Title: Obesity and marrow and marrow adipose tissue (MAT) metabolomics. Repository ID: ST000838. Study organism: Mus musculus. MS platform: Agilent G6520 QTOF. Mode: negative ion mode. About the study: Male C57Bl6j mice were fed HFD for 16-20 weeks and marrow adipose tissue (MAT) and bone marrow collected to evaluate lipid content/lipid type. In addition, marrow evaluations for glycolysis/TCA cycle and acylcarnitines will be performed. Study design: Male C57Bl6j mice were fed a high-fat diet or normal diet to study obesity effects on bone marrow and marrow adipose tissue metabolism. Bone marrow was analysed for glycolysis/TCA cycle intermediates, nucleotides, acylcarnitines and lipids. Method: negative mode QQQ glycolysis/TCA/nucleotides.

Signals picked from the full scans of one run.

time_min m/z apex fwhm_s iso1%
32.93 635.361 7.6e2 108 -
32.95 517.278 8.3e2 7 -
32.95 260.921 7.8e2 26 -
32.96 472.248 9.7e2 87 -
32.96 433.293 8.7e2 12 -
32.98 263.062 9.9e2 19 -
32.98 365.891 9.4e2 24 -
32.98 403.000 8.5e2 93 -
33.00 433.299 7.7e2 29 -
33.01 326.024 1.1e3 28 -
33.01 180.994 8.4e2 11 -
33.01 291.103 7.7e2 16 -
33.03 284.271 1.4e3 44 -
33.04 331.097 1.2e3 16 -
33.04 262.068 7.9e2 32 -
33.08 263.056 1.2e3 19 -
33.09 329.927 8.2e2 49 -
33.13 317.097 8.1e2 9 -
33.14 488.278 1.1e3 77 -
33.16 463.270 8.7e2 28 -
33.19 281.252 1.1e3 18 -
33.21 230.989 1.1e3 69 -
33.21 341.039 8.9e2 8 -
33.21 171.139 8.5e2 47 -
33.21 513.291 8.3e2 6 -
33.21 517.278 8.2e2 26 -
33.21 394.979 8.1e2 53 -
33.23 515.284 1.1e3 85 -
33.24 250.045 1.2e3 25 -
33.24 388.135 1.1e3 13 -
33.24 293.893 7.7e2 46 -
33.26 275.108 1.1e3 59 -
33.26 276.938 7.8e2 11 -
33.28 365.032 8.1e2 63 -
33.29 444.247 8.7e2 17 -
33.36 472.254 8.1e2 12 -
33.36 543.293 7.7e2 9 -
33.38 280.985 8.7e2 16 -
33.39 341.036 1.1e3 37 -
33.39 370.872 8.7e2 60 -
33.39 250.039 8.3e2 8 -
33.39 230.987 8.2e2 13 -
33.39 527.280 7.7e2 42 -
33.41 272.889 8.8e2 8 -
33.44 331.923 9.1e2 54 -
33.44 515.280 8.6e2 12 -
33.48 263.060 1.4e3 30 -
33.49 157.125 1.0e3 27 -
33.49 291.103 7.6e2 9 -
33.51 241.220 8.7e2 65 -
33.51 389.023 8.2e2 36 -
33.53 529.293 1.0e3 60 -
33.53 365.893 9.5e2 77 -
33.56 260.920 7.7e2 10 -
33.59 255.826 1.1e3 38 -
33.59 365.034 8.3e2 39 -
33.61 230.990 9.4e2 15 -
33.61 486.252 9.3e2 15 -
33.61 272.888 7.8e2 27 -
33.61 280.988 7.7e2 30 -
33.63 253.021 1.3e3 58 -
33.63 212.932 1.2e3 73 -
33.66 262.068 7.6e2 16 -
33.67 318.076 7.9e2 8 -
33.71 255.825 9.3e2 40 -
33.77 331.101 1.1e3 61 -
33.79 356.998 1.6e3 96 -
33.81 208.074 1.5e3 131 -
33.81 335.906 1.1e3 106 -
33.81 444.241 8.1e2 41 -
33.82 289.100 8.0e2 7 -
33.86 291.106 8.0e2 13 -
33.86 463.270 7.6e2 22 -
33.89 356.996 1.4e3 44 -
33.91 194.909 1.5e3 84 -
33.91 265.150 1.1e3 28 -
33.92 297.031 1.0e3 72 -
33.92 389.119 9.4e2 18 -
33.99 326.025 9.0e2 10 -
33.99 444.980 8.9e2 51 -
33.99 335.910 7.9e2 8 -
34.01 346.095 8.1e2 36 -
34.01 502.268 8.0e2 8 -
34.04 195.036 9.4e2 27 -
34.06 515.283 1.1e3 40 -
34.07 388.136 1.2e3 65 -
34.09 230.990 9.5e2 18 -
34.09 235.925 7.6e2 29 -
34.11 290.910 1.5e3 112 -
34.11 177.043 1.2e3 72 -
34.11 341.035 1.2e3 63 -
34.11 389.126 1.1e3 32 -
34.11 515.279 8.4e2 16 -
34.11 365.889 8.3e2 12 -
34.12 330.977 1.3e3 50 -
34.12 259.922 9.5e2 9 -
34.14 313.913 9.7e2 10 -
34.16 253.022 1.2e3 11 -
34.16 501.267 1.1e3 49 -
34.17 502.258 8.3e2 23 -
34.19 250.981 1.2e3 9 -
34.19 488.276 9.0e2 47 -
34.19 272.887 8.3e2 34 -
34.21 462.279 7.7e2 5 -
34.24 250.041 1.1e3 17 -
34.29 370.871 9.3e2 25 -
34.29 275.110 7.9e2 4 -
34.32 263.057 1.3e3 38 -
34.32 326.022 1.0e3 9 -
34.32 331.097 1.0e3 15 -
34.34 299.203 8.1e2 13 -
34.35 281.251 1.1e3 75 -
34.37 235.923 8.2e2 5 -
34.37 191.022 7.6e2 29 -
34.39 194.910 1.4e3 57 -
34.39 255.825 8.1e2 38 -
34.42 195.034 9.4e2 13 -
34.44 326.025 1.0e3 21 -
34.44 293.180 7.7e2 52 -
34.49 280.986 9.4e2 19 -
34.50 317.095 8.0e2 12 -
34.52 265.149 1.0e3 30 -
34.54 330.973 1.3e3 9 -
34.54 285.103 1.3e3 131 -
34.57 259.922 1.1e3 21 -
34.57 517.277 7.8e2 33 -
34.59 365.891 8.8e2 28 -
34.62 515.287 1.1e3 21 -
34.64 515.279 8.3e2 12 -
34.69 389.126 7.6e2 15 -
34.70 250.045 1.1e3 20 -
34.74 253.019 1.2e3 43 -
34.75 331.102 9.8e2 10 -
34.75 326.027 8.7e2 10 -
34.80 288.073 9.4e2 11 -
34.84 208.076 1.5e3 12 -
34.84 489.286 1.1e3 7 -
34.84 472.245 9.2e2 13 -
34.89 329.930 7.8e2 13 -
